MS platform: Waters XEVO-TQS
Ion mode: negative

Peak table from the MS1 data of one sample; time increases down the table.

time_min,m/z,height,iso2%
2.64,225.605,3.8e6,-
2.64,150.509,3.4e6,-
2.64,312.862,3.4e6,-
2.64,223.237,3.4e6,-
2.64,478.851,2.1e6,-
2.64,252.813,1.8e6,-
2.68,124.195,8.3e6,-
2.68,151.021,5.8e6,-
2.68,221.444,5.4e6,-
2.68,140.457,5.3e6,-
2.68,221.508,4.8e6,-
2.68,221.380,3.9e6,-
2.68,224.133,3.6e6,-
2.68,221.252,3.6e6,-
2.68,312.286,3.6e6,-
2.68,312.606,3.4e6,-
2.68,477.699,3.2e6,-
2.68,326.049,2.8e6,-
2.68,222.148,2.7e6,-
2.72,179.062,9.6e6,-
2.72,178.614,6.6e6,-
2.72,150.765,6.1e6,-
2.72,61.771,3.8e6,-
2.72,338.533,2.5e6,-
2.72,325.729,2.5e6,-
2.72,337.188,2.0e6,-
2.77,178.550,6.2e6,-
2.77,178.486,4.4e6,-
2.77,365.163,3.2e6,-
2.77,450.814,2.3e6,-
2.77,128.165,2.3e6,-
2.77,314.334,2.2e6,-
2.77,325.921,2.1e6,-
2.81,179.190,9.2e6,-
2.81,179.318,7.6e6,-
2.81,225.477,4.9e6,-
2.81,151.213,4.6e6,-
2.81,147.179,3.5e6,-
2.81,326.113,2.3e6,-
2.81,147.244,2.0e6,-
2.86,178.998,9.5e6,-
2.86,146.731,4.1e6,-
2.86,150.573,4.1e6,-
2.86,146.667,3.8e6,-
2.86,146.987,3.6e6,-
2.86,213.249,2.6e6,-
2.86,61.579,2.6e6,-
2.86,303.387,2.6e6,-
2.86,140.393,2.0e6,-
2.90,212.545,8.9e6,-
2.90,141.289,8.6e6,-
2.90,203.262,4.0e6,-
2.90,314.462,3.5e6,-
2.90,151.341,3.2e6,-
2.90,146.475,3.0e6,-
2.90,314.526,2.8e6,-
2.90,478.723,2.3e6,-
2.90,314.782,2.2e6,-
2.90,314.654,2.2e6,-
2.90,226.117,2.1e6,-
2.90,115.360,1.8e6,-
2.94,225.349,5.6e6,-
2.94,479.235,2.3e6,-
2.94,180.087,2.0e6,-
2.99,140.521,9.0e6,-
2.99,214.402,9.0e6,-
2.99,150.893,7.4e6,-
2.99,215.170,6.9e6,-
2.99,214.274,6.8e6,-
2.99,200.894,5.1e6,-
2.99,201.214,4.4e6,-
2.99,201.278,4.3e6,-
2.99,312.094,4.3e6,-
2.99,214.210,4.3e6,-
2.99,312.734,3.6e6,-
2.99,311.966,2.9e6,-
2.99,146.603,2.7e6,-
2.99,303.451,2.6e6,-
2.99,123.299,2.5e6,-
2.99,314.975,2.4e6,-
2.99,477.635,1.8e6,-
3.03,125.540,9.8e6,-
3.03,213.057,9.8e6,-
3.03,212.417,9.0e6,-
3.03,212.353,6.7e6,-
3.03,150.957,5.4e6,-
3.03,216.386,5.1e6,-
3.03,213.185,4.8e6,-
3.03,201.022,4.5e6,-
3.03,216.322,3.8e6,-
3.03,312.350,3.6e6,-
3.03,312.478,3.2e6,-
3.03,179.447,2.8e6,-
3.03,314.718,2.6e6,-
3.03,297.370,2.1e6,-
3.03,134.503,1.7e6,-
3.07,216.514,1.0e7,-
3.07,216.450,8.6e6,-
3.07,212.289,4.8e6,-
3.07,314.590,4.6e6,-
3.07,207.488,3.0e6,-
3.07,314.398,2.7e6,-
3.07,203.198,2.4e6,-
3.07,200.509,2.3e6,-
3.07,208.192,2.1e6,-
3.07,303.516,2.1e6,-
3.07,292.633,1.9e6,-
3.12,214.338,9.2e6,-
3.12,217.219,9.2e6,-
3.12,200.958,5.3e6,-
3.12,204.287,3.7e6,-
3.12,303.579,3.3e6,-
3.12,215.298,3.1e6,-
3.12,200.701,3.0e6,-
3.12,305.564,2.5e6,-
3.16,213.121,8.8e6,-
3.16,217.283,7.3e6,-
3.16,200.829,6.4e6,-
3.16,201.086,4.9e6,-
3.16,201.150,4.8e6,-
3.16,215.234,4.5e6,-
3.16,200.765,4.3e6,-
3.16,312.542,3.8e6,-
3.16,312.926,3.4e6,-
3.16,134.567,3.3e6,-
3.16,312.414,2.9e6,-
3.16,314.206,2.6e6,-
3.16,218.819,1.9e6,-
3.21,146.859,4.3e6,-
3.21,146.539,4.3e6,-
3.21,216.258,2.6e6,-
3.21,303.644,2.3e6,-
3.21,479.171,2.0e6,-
3.21,294.681,2.0e6,-
3.25,127.845,8.8e6,-
3.25,127.781,8.4e6,-
3.25,128.101,8.1e6,-
3.25,127.717,7.9e6,-
3.25,62.091,5.3e6,-
3.25,253.005,2.2e6,-
3.25,252.813,1.7e6,-
3.29,116.448,5.9e6,-
3.29,310.557,5.8e6,-
3.29,284.054,5.5e6,-
3.29,62.027,4.3e6,-
3.29,449.725,4.3e6,-
3.29,61.899,4.1e6,-
3.29,256.398,4.1e6,-
3.29,62.155,3.8e6,-
3.29,478.595,3.6e6,-
3.29,62.219,3.5e6,-
3.29,450.878,3.4e6,-
3.29,61.579,3.3e6,-
3.29,325.793,3.1e6,-
3.29,326.177,3.1e6,-
3.29,479.427,2.7e6,-
3.29,478.915,2.6e6,-
3.29,297.434,2.4e6,-
3.29,313.118,1.6e6,-
3.29,336.996,1.5e6,-
3.34,311.198,1.0e7,-
3.34,449.853,8.8e6,-
3.34,450.109,8.6e6,-
3.34,283.670,8.3e6,-
3.34,449.789,7.5e6,-
3.34,478.339,6.4e6,-
3.34,478.083,6.1e6,-
3.34,282.582,5.4e6,-
3.34,450.622,5.4e6,-
3.34,477.891,5.4e6,-
3.34,284.438,4.4e6,-
3.34,283.990,4.3e6,-
3.34,61.963,4.2e6,-
3.34,449.661,3.9e6,-
3.34,61.835,3.9e6,-
3.34,284.502,3.7e6,-
3.34,477.763,3.5e6,-
3.34,311.966,2.7e6,-
3.34,325.857,2.4e6,-
3.34,134.951,2.3e6,-
3.34,134.823,2.2e6,-
3.34,135.015,1.9e6,-
3.34,281.173,1.8e6,-
3.38,254.670,1.0e7,-
3.38,449.981,7.5e6,-
3.38,478.147,6.1e6,-
3.38,478.019,5.8e6,-
3.38,478.275,5.5e6,-
3.38,284.374,4.8e6,-
3.38,284.246,4.7e6,-
3.38,478.403,4.4e6,-
3.38,324.513,4.1e6,-
3.38,312.222,3.9e6,-
3.38,296.794,3.6e6,-
3.38,478.659,3.5e6,-
3.38,61.707,3.4e6,-
3.38,478.723,3.1e6,-
3.38,479.107,2.7e6,-
3.38,253.197,2.6e6,-
3.38,325.729,2.4e6,-
